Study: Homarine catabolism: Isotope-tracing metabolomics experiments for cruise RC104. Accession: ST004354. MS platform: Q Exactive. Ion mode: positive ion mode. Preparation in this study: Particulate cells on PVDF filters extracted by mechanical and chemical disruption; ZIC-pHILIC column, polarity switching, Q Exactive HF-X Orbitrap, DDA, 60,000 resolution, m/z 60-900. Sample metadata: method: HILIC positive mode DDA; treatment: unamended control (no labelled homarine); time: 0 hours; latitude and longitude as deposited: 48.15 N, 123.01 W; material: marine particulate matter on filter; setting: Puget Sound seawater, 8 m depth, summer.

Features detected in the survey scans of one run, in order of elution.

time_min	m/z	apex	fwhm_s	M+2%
11.07	134.0964	8.7e3	69	-
11.07	187.1262	7.4e3	28	-
11.07	195.1225	6.0e3	29	-
11.09	174.9944	4.0e4	46	-
11.09	253.1409	3.4e4	17	-
11.09	175.1076	2.8e4	15	-
11.09	160.0967	2.3e4	17	-
11.09	303.9029	1.9e4	15	-
11.09	263.9320	1.5e4	17	-
11.09	128.0706	1.4e4	86	-
11.09	600.0188	1.0e4	14	-
11.09	360.5065	7.3e3	13	-
11.09	213.0947	6.1e3	14	-
11.11	126.0218	4.0e4	4	-
11.11	278.1401	3.1e4	17	-
11.11	142.0097	1.3e4	51	-
11.11	295.9271	1.2e4	32	-
11.11	277.1438	1.2e4	13	-
11.11	157.9384	1.0e4	25	-
11.14	250.1283	3.0e4	24	-
11.14	291.9328	2.5e4	31	-
11.14	145.0009	1.7e4	29	-
11.14	299.9086	1.5e4	15	-
11.14	305.9064	1.4e4	15	-
11.14	303.9093	1.2e4	15	-
11.14	202.0405	1.1e4	46	-
11.14	95.0859	8.1e3	27	-
11.14	210.0582	7.2e3	22	-
11.16	292.8874	2.2e4	15	-
11.16	146.0810	1.8e4	30	-
11.16	275.9553	1.4e4	36	-
11.16	383.8517	1.1e4	29	-
11.16	401.8264	7.5e3	10	-
11.16	354.0881	7.0e3	17	-
11.18	293.9299	3.9e4	15	-
11.18	198.9649	3.8e4	40	-
11.18	265.9292	2.5e4	18	-
11.18	301.9058	2.2e4	20	-
11.18	250.9063	2.0e4	15	-
11.18	356.1173	1.9e4	19	-
11.18	293.9235	1.7e4	33	-
11.18	252.9035	1.6e4	21	-
11.18	313.8824	1.4e4	22	-
11.18	315.8794	1.3e4	15	-
11.18	80.9484	1.2e4	18	-
11.18	307.9036	9.9e3	14	-
11.18	399.8293	9.7e3	8	-
11.18	159.9354	7.9e3	17	-
11.21	191.1024	3.8e4	21	-
11.21	200.9620	3.4e4	39	-
11.21	294.8845	3.4e4	17	-
11.21	296.8817	2.2e4	15	-
11.21	161.0630	2.0e4	20	-
11.21	267.9263	1.5e4	21	-
11.21	277.9525	1.4e4	21	-
11.21	99.9802	1.3e4	50	-
11.21	310.8619	1.0e4	13	-
11.21	311.8165	1.0e4	7	-
11.21	215.8969	9.2e3	10	-
11.21	312.8592	9.1e3	7	-
11.21	203.0429	8.7e3	50	-
11.21	187.1439	8.1e3	6	-
11.23	259.9863	3.3e4	11	-
11.23	257.9893	3.1e4	14	-
11.23	216.9629	1.4e4	6	-
11.23	130.1339	1.0e4	90	-
11.23	217.8940	9.7e3	7	-
11.23	261.9837	9.1e3	15	-
11.23	202.9592	9.0e3	15	-
11.23	304.2478	8.6e3	10	-
11.23	160.0216	7.9e3	5	-
11.23	275.1749	6.5e3	8	-
11.23	96.0447	6.3e3	11	-
11.25	214.9741	4.0e4	11	-
11.25	218.1385	3.8e4	21	-
11.25	242.0200	2.8e4	11	-
11.25	207.0726	2.7e4	113	-
11.25	242.9866	2.3e4	7	-
11.25	286.9762	2.1e4	7	-
11.25	256.9871	1.9e4	5	-
11.25	218.9600	1.7e4	7	-
11.25	216.9715	1.6e4	7	-
11.25	234.9375	1.3e4	10	-
11.25	232.9404	1.2e4	12	-
11.25	217.0073	1.1e4	11	-
11.25	241.0234	8.1e3	18	-
11.25	89.0602	7.3e3	17	-
11.25	76.0763	7.2e3	31	-
11.27	180.0729	4.0e4	17	-
11.27	95.0495	3.1e4	117	-
11.27	175.0712	3.1e4	20	-
11.27	203.1389	2.7e4	22	-
11.27	73.0766	2.4e4	119	-
11.27	155.0871	2.4e4	8	-
11.27	247.1168	1.7e4	10	-
11.27	99.0444	1.6e4	21	-
11.27	139.9723	1.5e4	5	-
11.27	158.0811	1.2e4	51	-
11.27	332.0749	1.0e4	38	-
11.27	216.1229	7.6e3	26	-
11.27	244.1179	6.8e3	10	-
11.30	246.1101	1.6e4	17	-
11.30	192.0864	1.6e4	25	-
11.30	115.0602	1.2e4	32	-
11.32	437.9963	2.8e4	194	-
11.32	165.0507	1.6e4	21	-
11.32	188.9910	1.2e4	21	-
11.32	168.0253	1.0e4	133	-
11.32	290.2685	8.4e3	89	-
11.32	359.1383	7.0e3	10	-
11.32	500.9471	7.0e3	19	-
11.32	139.9878	6.7e3	32	-
11.32	303.9585	6.4e3	8	-
11.32	226.1799	6.1e3	6	-
11.34	269.1050	1.4e4	15	-
11.34	311.9658	1.3e4	55	-
11.34	296.0460	1.1e4	10	-
11.34	190.1184	9.8e3	17	-
11.34	288.0346	9.7e3	18	-
11.34	230.0176	9.7e3	14	-
11.34	243.0162	9.1e3	64	-
11.34	209.0518	8.9e3	18	-
11.34	240.9855	8.6e3	6	-
11.37	439.9939	1.6e4	9	-
11.37	398.9670	1.5e4	61	-
11.37	159.0169	1.3e4	14	-
11.37	127.0866	9.6e3	25	-
11.37	240.1421	8.6e3	22	-
11.37	141.1385	7.5e3	28	-
11.37	185.0769	7.2e3	15	-
11.39	158.1650	1.7e4	65	-
11.39	179.0539	1.6e4	18	-
11.39	242.1149	9.9e3	17	-
11.39	525.8929	7.9e3	13	-
11.39	374.9617	5.9e3	13	-
11.42	89.1078	4.0e4	192	-
11.42	102.0553	1.4e4	38	-
11.42	230.0786	1.2e4	17	-
11.42	142.0478	1.2e4	67	-
11.42	184.0731	9.5e3	10	-
11.42	114.0664	9.0e3	8	-
11.42	153.0505	8.0e3	14	-
11.42	201.0011	8.0e3	54	-
11.42	198.0170	7.0e3	22	-
11.44	194.0774	4.3e4	15	-
11.44	222.0239	1.4e4	57	-
11.44	230.0955	1.4e4	15	-
11.44	133.0738	1.3e4	14	-
11.44	193.0432	1.2e4	11	-
11.44	392.2870	1.1e4	26	-
11.44	346.9874	1.1e4	8	-
11.44	250.1105	1.1e4	18	-
11.44	140.0817	1.1e4	11	-
11.44	184.0454	1.0e4	21	-
11.44	379.0960	9.7e3	7	-
11.44	251.0336	8.2e3	8	-
11.44	88.1125	7.2e3	36	-
11.44	163.5244	6.8e3	8	-
11.46	314.0003	3.9e4	192	-
11.46	321.1056	2.5e4	14	-
11.46	113.0712	1.7e4	22	-
11.46	340.2671	1.7e4	20	-
11.46	189.0177	1.4e4	20	-
11.46	234.0693	1.4e4	25	-
11.46	98.9845	1.0e4	11	-
11.46	187.1262	9.0e3	38	-
11.46	107.0606	8.4e3	49	-
11.46	257.1526	7.8e3	19	-
11.46	189.0868	7.8e3	8	-
11.46	274.9854	7.0e3	27	-
11.46	210.0582	6.8e3	34	-
11.48	259.0079	3.1e4	35	32
11.48	128.0178	2.0e4	14	-
11.48	215.0879	1.5e4	28	-
11.48	148.0038	1.4e4	12	-
11.48	252.0677	1.1e4	18	-
11.48	219.1337	9.1e3	22	-
11.48	235.1038	8.8e3	11	-
11.48	160.0734	8.3e3	15	-
11.48	302.9975	7.6e3	35	-
11.48	112.0871	7.5e3	17	-
11.48	210.0472	6.8e3	18	-
11.51	284.1965	2.1e4	199	-
11.51	396.3943	1.2e4	72	-
11.51	145.0970	9.4e3	161	-
11.51	246.0217	7.0e3	10	-
11.53	115.0949	6.9e3	8	-
11.53	376.0141	6.2e3	14	-
11.53	86.0799	5.8e3	10	-
11.55	278.9946	1.6e4	17	-
11.55	131.0815	9.0e3	64	-
11.55	188.0916	8.7e3	38	-
11.55	127.0253	8.5e3	21	-
11.58	211.0434	3.7e4	22	-
11.58	65.0267	7.9e3	82	-
11.60	185.0258	1.5e4	155	-
11.60	178.0824	1.3e4	34	-
11.60	137.0559	9.9e3	21	-
11.60	319.1142	8.4e3	22	-
11.60	261.1435	7.5e3	44	-
